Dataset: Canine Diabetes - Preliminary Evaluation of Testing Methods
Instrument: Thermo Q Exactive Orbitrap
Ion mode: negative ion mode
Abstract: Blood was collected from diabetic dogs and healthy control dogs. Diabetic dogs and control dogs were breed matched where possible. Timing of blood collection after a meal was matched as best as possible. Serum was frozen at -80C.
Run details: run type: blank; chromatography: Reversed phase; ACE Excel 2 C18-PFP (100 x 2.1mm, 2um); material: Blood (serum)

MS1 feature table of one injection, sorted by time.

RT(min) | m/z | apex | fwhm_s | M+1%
16.69 | 90.009 | 5.2e4 | 2 | -
16.69 | 116.963 | 1.5e5 | 2 | -
16.69 | 315.075 | 8.4e4 | 4 | 12
16.70 | 241.057 | 3.4e4 | 4 | -
16.70 | 99.925 | 3.0e5 | 5 | -
16.70 | 841.580 | 4.5e4 | 37 | -
16.71 | 116.895 | 1.5e5 | 9 | -
16.71 | 194.973 | 3.8e4 | 2 | -
16.71 | 83.930 | 3.3e4 | 6 | -
16.71 | 885.549 | 3.1e4 | 3 | -
16.71 | 89.024 | 5.5e4 | 91 | -
16.72 | 117.062 | 6.0e4 | 3 | -
16.73 | 99.925 | 2.9e5 | 1 | -
16.73 | 150.934 | 5.1e4 | 39 | -
16.74 | 141.924 | 2.6e5 | 109 | -
16.74 | 902.522 | 1.2e5 | 57 | -
16.75 | 182.921 | 7.0e4 | 113 | -
16.75 | 99.925 | 2.8e5 | 1 | -
16.76 | 293.177 | 3.6e4 | 6 | -
16.78 | 91.030 | 9.4e4 | 7 | -
16.79 | 116.962 | 1.5e5 | 15 | -
16.79 | 117.060 | 6.8e4 | 2 | -
16.79 | 210.821 | 4.8e4 | 19 | -
16.79 | 942.477 | 4.7e4 | 27 | -
16.79 | 138.891 | 1.3e5 | 112 | 8
16.79 | 116.796 | 5.8e4 | 1 | -
16.80 | 171.831 | 5.5e4 | 19 | -
16.80 | 92.928 | 2.0e5 | 1 | -
16.80 | 94.925 | 1.2e5 | 1 | -
16.80 | 153.868 | 1.2e5 | 13 | -
16.80 | 197.808 | 8.8e4 | 6 | -
16.80 | 155.866 | 7.9e4 | 3 | -
16.80 | 195.811 | 6.3e4 | 15 | -
16.80 | 199.805 | 3.9e4 | 1 | -
16.80 | 882.618 | 3.8e4 | 43 | -
16.80 | 160.842 | 3.3e4 | 1 | -
16.82 | 137.967 | 4.7e4 | 23 | -
16.82 | 795.537 | 3.1e4 | 2 | -
16.82 | 99.925 | 2.9e5 | 5 | -
16.83 | 193.932 | 4.0e4 | 27 | -
16.83 | 821.563 | 3.6e4 | 8 | -
16.83 | 840.574 | 7.6e4 | 51 | -
16.83 | 332.846 | 4.1e4 | 9 | -
16.83 | 150.998 | 3.5e4 | 19 | -
16.83 | 117.062 | 3.4e4 | 2 | -
16.83 | 144.057 | 3.3e4 | 2 | -
16.83 | 813.584 | 3.3e4 | 3 | -
16.84 | 838.597 | 9.1e4 | 41 | -
16.84 | 342.855 | 3.4e4 | 13 | -
16.84 | 793.535 | 6.7e4 | 19 | -
16.84 | 778.561 | 3.5e4 | 2 | -
16.84 | 142.924 | 3.4e4 | 29 | -
16.84 | 816.579 | 3.2e4 | 3 | -
16.85 | 112.999 | 1.5e5 | 14 | -
16.85 | 155.874 | 3.7e4 | 14 | -
16.85 | 169.834 | 9.2e4 | 20 | -
16.85 | 839.600 | 5.5e4 | 46 | -
16.86 | 832.599 | 1.8e5 | 55 | -
16.86 | 116.895 | 1.4e5 | 11 | 13
16.86 | 128.929 | 4.1e4 | 18 | -
16.86 | 900.506 | 1.0e5 | 41 | -
16.86 | 138.860 | 1.0e5 | 27 | -
16.86 | 167.837 | 7.0e4 | 19 | -
16.86 | 897.566 | 3.4e4 | 3 | -
16.87 | 104.929 | 1.2e5 | 246 | -
16.87 | 130.878 | 4.4e4 | 8 | -
16.88 | 876.501 | 9.4e4 | 41 | -
16.88 | 196.922 | 6.3e4 | 88 | -
16.88 | 901.509 | 5.8e4 | 34 | -
16.88 | 195.906 | 3.9e4 | 23 | -
16.88 | 874.491 | 2.8e5 | 31 | -
16.88 | 98.907 | 4.0e4 | 16 | -
16.89 | 870.548 | 1.6e5 | 27 | -
16.89 | 172.871 | 3.9e4 | 6 | -
16.89 | 205.937 | 3.7e4 | 2 | -
16.89 | 148.939 | 1.1e5 | 255 | -
16.89 | 150.916 | 6.7e4 | 262 | -
16.89 | 117.060 | 1.1e5 | 2 | -
16.89 | 896.563 | 6.3e4 | 28 | -
16.90 | 99.925 | 2.9e5 | 5 | -
16.90 | 98.939 | 2.2e5 | 42 | -
16.90 | 89.024 | 6.9e4 | 16 | -
16.90 | 184.897 | 6.9e4 | 30 | -
16.90 | 114.020 | 3.3e4 | 14 | -
16.90 | 116.795 | 7.6e4 | 3 | -
16.90 | 819.550 | 4.7e4 | 11 | -
16.91 | 208.825 | 6.9e4 | 124 | -
16.92 | 176.884 | 8.0e4 | 29 | -
16.92 | 898.579 | 7.6e4 | 43 | -
16.92 | 138.971 | 4.1e4 | 23 | -
16.92 | 806.582 | 6.5e4 | 43 | -
16.92 | 121.052 | 4.5e4 | 2 | -
16.92 | 538.127 | 3.5e4 | 4 | -
16.92 | 164.839 | 3.1e4 | 7 | -
16.93 | 875.494 | 1.6e5 | 32 | -
16.93 | 137.986 | 6.2e4 | 35 | -
16.93 | 158.941 | 3.6e4 | 6 | -
16.93 | 250.887 | 4.0e4 | 10 | -
16.93 | 175.887 | 3.2e4 | 6 | -
16.93 | 950.501 | 3.1e4 | 9 | -
